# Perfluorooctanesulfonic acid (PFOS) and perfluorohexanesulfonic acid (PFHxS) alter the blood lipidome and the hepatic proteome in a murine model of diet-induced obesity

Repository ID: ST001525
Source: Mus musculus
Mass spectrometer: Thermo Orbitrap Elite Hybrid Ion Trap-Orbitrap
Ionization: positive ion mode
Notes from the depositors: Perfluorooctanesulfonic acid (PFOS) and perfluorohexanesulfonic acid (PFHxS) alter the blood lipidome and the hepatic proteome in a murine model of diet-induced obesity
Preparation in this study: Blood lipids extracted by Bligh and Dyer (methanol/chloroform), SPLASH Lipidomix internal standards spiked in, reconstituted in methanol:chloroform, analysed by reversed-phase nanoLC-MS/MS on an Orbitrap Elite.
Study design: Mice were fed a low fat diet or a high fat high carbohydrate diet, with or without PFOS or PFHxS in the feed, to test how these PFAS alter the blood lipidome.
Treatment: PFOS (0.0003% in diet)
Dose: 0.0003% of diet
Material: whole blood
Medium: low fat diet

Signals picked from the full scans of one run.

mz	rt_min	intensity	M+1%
442.877	29.57	9.4e2	-
585.027	29.57	9.1e2	90
464.150	29.62	1.2e3	-
481.064	29.62	1.1e3	-
519.277	29.74	2.9e3	-
514.322	29.74	2.3e3	-
351.216	29.74	1.1e3	-
594.362	29.74	9.0e2	-
353.232	29.79	9.0e2	-
599.702	29.79	8.0e2	151
356.103	29.84	3.3e3	-
411.199	29.84	7.6e2	-
414.061	29.87	2.0e3	-
430.888	29.90	1.8e4	9
428.891	29.90	8.0e3	-
452.870	29.90	5.9e3	-
434.882	29.90	5.8e3	-
454.867	29.90	5.1e3	-
450.873	29.90	3.4e3	-
389.251	29.90	2.2e3	-
456.864	29.90	1.8e3	-
436.879	29.90	1.3e3	-
614.377	29.90	1.2e3	89
447.346	29.90	7.8e2	-
392.241	29.96	2.7e3	-
352.248	30.00	2.3e3	30
608.703	30.00	1.0e3	93
655.122	30.00	8.9e2	-
523.288	30.00	7.8e2	-
642.370	30.04	9.4e2	-
623.378	30.04	9.1e2	120
495.293	30.04	8.9e2	-
558.348	30.07	3.6e3	29
563.304	30.07	2.2e3	38
565.335	30.07	1.2e3	-
541.159	30.07	8.3e2	-
629.053	30.07	8.0e2	-
541.322	30.10	1.4e3	-
374.102	30.13	7.7e2	-
647.325	30.15	1.2e3	-
437.215	30.18	7.6e2	-
450.255	30.24	8.0e2	-
643.728	30.26	8.1e2	76
602.374	30.35	3.6e3	37
686.395	30.35	1.7e3	39
607.330	30.35	1.6e3	39
669.370	30.35	7.7e2	-
481.241	30.35	7.6e2	-
399.178	30.38	1.1e3	-
585.348	30.40	1.2e3	-
691.351	30.45	1.5e3	-
430.888	30.51	1.3e4	-
432.885	30.51	9.0e3	-
428.891	30.51	5.7e3	-
434.882	30.51	4.2e3	-
452.870	30.51	3.7e3	-
454.867	30.51	3.1e3	-
450.873	30.51	1.8e3	-
436.879	30.51	1.1e3	-
448.296	30.63	1.4e3	-
629.374	30.63	1.2e3	-
646.401	30.67	3.8e3	41
651.357	30.67	1.5e3	-
730.422	30.69	2.4e3	40
442.338	30.69	1.7e3	-
735.377	30.69	1.6e3	50
713.395	30.69	1.4e3	-
447.293	30.72	6.0e3	-
425.311	30.72	1.7e3	-
413.096	30.74	2.0e3	-
452.870	30.77	3.2e3	-
537.303	30.79	1.0e3	-
492.052	30.79	8.5e2	-
564.324	30.79	8.0e2	-
433.089	30.82	8.3e2	-
690.427	30.88	3.6e3	45
673.401	30.88	1.5e3	-
779.403	30.88	1.3e3	-
414.090	30.88	8.8e2	-
573.303	30.88	8.3e2	-
430.888	30.93	1.2e4	-
432.885	30.93	8.6e3	-
428.891	30.93	5.5e3	-
434.882	30.93	3.8e3	-
454.867	30.93	2.7e3	-
774.447	30.93	2.5e3	35
695.382	30.93	1.4e3	-
461.193	30.93	1.1e3	-
436.879	30.93	1.1e3	-
757.421	30.93	9.1e2	-
432.091	30.95	2.0e3	-
816.215	31.02	8.5e2	-
356.073	31.04	3.8e3	-
413.077	31.04	3.1e3	-
357.109	31.04	9.6e2	-
373.220	31.08	2.9e3	19
823.430	31.08	1.1e3	-
608.351	31.08	9.5e2	-
459.083	31.11	6.4e3	28
451.267	31.11	3.5e3	29
818.474	31.11	2.0e3	39
419.030	31.11	8.9e2	-
594.851	31.11	8.8e2	-
465.127	31.11	8.3e2	-
569.314	31.11	8.2e2	-
441.072	31.14	1.5e4	25
481.064	31.14	8.0e3	25
734.453	31.14	3.4e3	41
476.109	31.14	2.7e3	32
739.408	31.14	1.1e3	-
616.864	31.14	1.1e3	-
423.210	31.14	8.2e2	-
717.426	31.16	1.3e3	-
392.241	31.19	2.3e3	31
352.248	31.19	1.3e3	-
585.360	31.19	8.6e2	-
617.366	31.21	1.0e3	-
681.228	31.21	8.4e2	-
551.319	31.24	1.4e3	-
638.877	31.24	1.1e3	-
467.225	31.24	1.1e3	-
648.380	31.24	8.0e2	-
559.131	31.27	1.8e4	34
583.309	31.27	1.2e3	-
488.110	31.27	9.7e2	-
358.070	31.27	9.3e2	-
629.192	31.27	8.7e2	-
450.873	31.34	1.3e3	-
862.500	31.34	1.3e3	-
630.364	31.34	1.2e3	51
456.864	31.34	1.1e3	-
647.391	31.34	9.9e2	-
505.314	31.34	8.2e2	-
649.868	31.34	8.1e2	-
430.888	31.39	8.6e3	10
428.891	31.39	4.6e3	-
778.479	31.39	1.6e3	-
660.890	31.39	1.5e3	-
669.404	31.39	1.2e3	-
405.224	31.39	1.2e3	-
671.881	31.39	1.1e3	66
436.879	31.39	9.0e2	-
652.377	31.41	1.8e3	62
445.277	31.41	1.3e3	-
674.390	31.45	2.1e3	-
427.267	31.45	1.0e3	-
491.261	31.47	5.3e3	-
557.163	31.47	1.5e3	-
661.392	31.47	1.2e3	-
694.396	31.47	8.9e2	-
414.061	31.50	1.6e4	23
454.053	31.50	3.4e3	30
467.236	31.50	1.8e3	-
691.417	31.50	1.3e3	85
362.202	31.50	9.7e2	-
663.369	31.50	9.7e2	-
444.762	31.50	8.8e2	-
464.130	31.50	7.7e2	-
524.371	31.52	2.8e3	-
815.214	31.52	2.0e3	65
682.903	31.52	1.7e3	56
674.892	31.52	1.6e3	41
449.097	31.52	1.3e3	-
464.758	31.52	1.3e3	-
453.767	31.52	1.2e3	-
675.380	31.52	1.1e3	-
637.093	31.52	8.4e2	-
432.072	31.56	2.8e3	-
376.202	31.56	1.5e3	39
693.894	31.56	1.4e3	-
822.505	31.56	1.3e3	-
713.430	31.56	1.1e3	-
692.406	31.56	8.9e2	-
557.308	31.56	8.6e2	-
374.080	31.56	7.8e2	-
503.283	31.56	7.8e2	-
492.265	31.58	1.7e3	-
454.867	31.61	3.0e3	-
715.908	31.61	1.2e3	-
707.395	31.61	8.3e2	-
430.888	31.65	1.5e4	-
432.885	31.65	1.2e4	-
428.891	31.65	6.9e3	-
434.882	31.65	4.8e3	-
452.870	31.65	3.4e3	-
704.916	31.65	1.5e3	73
436.879	31.65	1.2e3	-
696.403	31.70	2.0e3	74
584.356	31.70	1.8e3	-
594.340	31.70	1.0e3	-
433.089	31.70	7.8e2	-
475.780	31.72	1.1e3	-
486.771	31.72	1.1e3	-
716.409	31.72	9.8e2	-
466.774	31.72	7.6e2	-
718.416	31.78	2.2e3	68
688.198	31.78	1.0e3	-
761.219	31.78	9.9e2	-
690.159	31.78	9.3e2	-
458.260	31.78	9.1e2	-
736.432	31.78	7.7e2	-
601.189	31.83	2.5e3	-
726.930	31.83	1.2e3	71
582.103	31.83	1.0e3	-
737.921	31.83	9.3e2	83
471.184	31.87	2.5e3	-
497.793	31.87	1.9e3	-
387.097	31.87	1.5e3	-
749.445	31.87	1.1e3	-
578.338	31.87	8.5e2	-
378.233	31.90	1.5e3	-
740.429	31.90	1.4e3	83
489.281	31.90	1.4e3	-
759.933	31.90	1.1e3	-
493.030	31.90	9.2e2	-
447.293	31.90	8.1e2	-
488.787	31.90	7.9e2	-
523.140	31.90	7.8e2	-
508.784	31.92	1.5e3	42
757.456	31.92	9.6e2	-
358.071	31.92	9.3e2	-
511.262	31.95	1.7e3	49
748.943	31.95	9.9e2	-
371.204	31.97	8.3e2	-
441.210	32.00	7.7e2	-
430.888	32.03	1.7e4	-
432.885	32.03	1.4e4	9
428.891	32.03	8.8e3	-
452.870	32.03	3.9e3	-
454.867	32.03	3.1e3	-
450.873	32.03	1.9e3	-
533.275	32.03	1.6e3	-
436.100	32.03	1.5e3	-
530.798	32.03	1.5e3	-
456.865	32.03	1.2e3	-
448.099	32.03	9.9e2	-
770.956	32.03	9.9e2	89
511.293	32.03	9.0e2	-
519.806	32.08	1.4e3	56
702.440	32.08	9.8e2	-
762.442	32.08	9.7e2	98
586.380	32.11	1.0e3	-
523.306	32.11	9.8e2	-
591.336	32.11	8.3e2	-
504.119	32.16	1.8e3	-
483.076	32.16	9.0e2	-
542.323	32.18	1.3e3	-
541.819	32.22	1.2e3	-
357.188	32.22	8.5e2	-
431.277	32.22	7.9e2	-
552.810	32.24	1.2e3	-
482.154	32.24	9.4e2	-
597.132	32.24	9.3e2	-
469.279	32.24	9.1e2	-
599.304	32.24	9.1e2	-
561.128	32.29	6.2e3	-
434.882	32.29	4.8e3	-
567.314	32.29	9.0e2	-
447.346	32.29	8.3e2	-
537.981	32.29	8.1e2	91
630.406	32.32	1.2e3	-
565.298	32.32	9.7e2	-
459.220	32.32	8.0e2	-
409.256	32.34	1.7e3	-
560.327	32.34	8.6e2	-
553.334	32.37	1.5e3	-
574.824	32.37	1.3e3	-
566.071	32.37	8.2e2	-
509.272	32.39	1.9e3	-
679.388	32.39	9.9e2	-
714.427	32.43	1.3e3	-
719.382	32.43	1.0e3	-
363.022	32.43	8.1e2	-
655.122	32.48	8.2e2	-
531.118	32.48	8.0e2	-
639.395	32.56	1.2e3	-
643.888	32.60	1.1e3	-
399.162	32.60	1.0e3	-
635.375	32.60	1.0e3	90
763.408	32.60	9.4e2	-
547.361	32.60	8.5e2	-
604.354	32.60	7.9e2	-
374.080	32.60	7.7e2	-
575.318	32.64	2.6e3	-
674.432	32.64	1.3e3	-
758.453	32.64	1.1e3	-
651.372	32.64	9.1e2	-
495.257	32.64	8.3e2	-
587.327	32.64	7.7e2	-
483.133	32.69	9.6e2	-
505.277	32.69	8.1e2	-
478.285	32.72	1.6e3	-
683.420	32.72	1.2e3	-
394.228	32.72	1.0e3	-
802.480	32.74	1.3e3	-
665.900	32.74	1.2e3	-
657.387	32.74	1.1e3	-
474.254	32.74	9.1e2	-
680.426	32.74	8.7e2	-
467.225	32.74	8.0e2	-
460.951	32.74	7.6e2	-
687.913	32.76	1.3e3	-
479.124	32.76	1.1e3	-
718.458	32.80	1.5e3	-
679.399	32.80	1.2e3	105
531.293	32.80	1.1e3	-
609.309	32.80	8.2e2	-
531.366	32.80	7.7e2	-
368.241	32.85	2.7e3	-
451.164	32.85	1.8e3	-
709.926	32.85	1.5e3	65
412.125	32.85	1.2e3	-
563.319	32.85	1.1e3	-
443.225	32.85	8.0e2	-
701.413	32.87	1.1e3	-
675.379	32.87	1.0e3	-
359.239	32.92	3.4e3	-
441.209	32.92	2.3e3	-
591.312	32.92	2.0e3	-
423.199	32.92	1.9e3	-
465.282	32.92	1.4e3	-
357.188	32.92	1.3e3	-
390.226	32.92	1.2e3	-
507.293	32.92	1.2e3	-
527.334	32.92	1.1e3	-
762.483	32.92	1.0e3	-
353.230	32.98	2.6e4	17
451.303	32.98	4.1e3	-
390.080	32.98	1.9e3	-
631.353	32.98	1.3e3	-
371.204	32.98	1.3e3	-
697.361	32.98	1.1e3	-
460.197	32.98	1.1e3	-
483.309	32.98	9.4e2	-
590.309	32.98	9.0e2	-
533.345	32.98	7.9e2	-
440.088	33.01	8.7e3	23
426.177	33.01	3.5e3	-
462.070	33.01	2.8e3	-
517.277	33.01	1.4e3	-
417.246	33.01	1.4e3	-
373.256	33.01	1.2e3	-
549.303	33.01	1.2e3	-
504.301	33.01	1.2e3	-
382.044	33.01	1.2e3	-
692.405	33.01	1.1e3	-
523.251	33.01	8.3e2	-
362.024	33.06	2.5e3	-
380.240	33.06	2.5e3	-
358.258	33.06	1.9e3	-
483.353	33.06	1.5e3	-
361.032	33.06	1.3e3	-
535.288	33.06	1.2e3	-
470.332	33.06	1.2e3	-
392.234	33.06	1.1e3	-
352.181	33.06	1.0e3	-
441.297	33.09	8.8e3	26
505.334	33.09	7.0e3	35
473.251	33.09	3.3e3	-
577.333	33.09	2.8e3	37
500.379	33.09	2.2e3	-
480.204	33.09	1.7e3	-
369.124	33.09	1.6e3	-
667.366	33.09	1.6e3	-
350.233	33.09	1.2e3	-
377.157	33.09	1.1e3	-
477.246	33.09	9.4e2	-
433.219	33.13	2.1e3	-
352.104	33.13	1.4e3	-
358.048	33.13	1.4e3	-
625.246	33.13	1.2e3	-
463.230	33.13	1.0e3	-
475.266	33.15	6.9e3	28
374.230	33.15	2.4e3	-
385.183	33.15	1.9e3	-
359.070	33.15	1.8e3	-
427.230	33.15	1.4e3	-
388.065	33.15	1.0e3	-
435.272	33.20	3.3e3	-
399.199	33.20	2.9e3	-
463.266	33.20	2.6e3	-
461.251	33.20	2.3e3	-
374.086	33.20	1.8e3	-
387.178	33.20	1.6e3	-
443.240	33.20	1.6e3	-
414.080	33.20	1.5e3	-
395.080	33.20	1.3e3	-
422.260	33.20	1.1e3	-
434.145	33.20	1.0e3	-
463.216	33.20	1.0e3	-
592.324	33.20	9.9e2	-
478.208	33.25	2.5e4	24
379.172	33.25	2.4e3	-
415.230	33.25	1.9e3	-
533.308	33.25	1.7e3	-
489.282	33.25	1.5e3	-
557.307	33.25	1.5e3	-
515.298	33.25	1.4e3	-
525.318	33.25	1.0e3	-
357.072	33.29	1.0e4	-
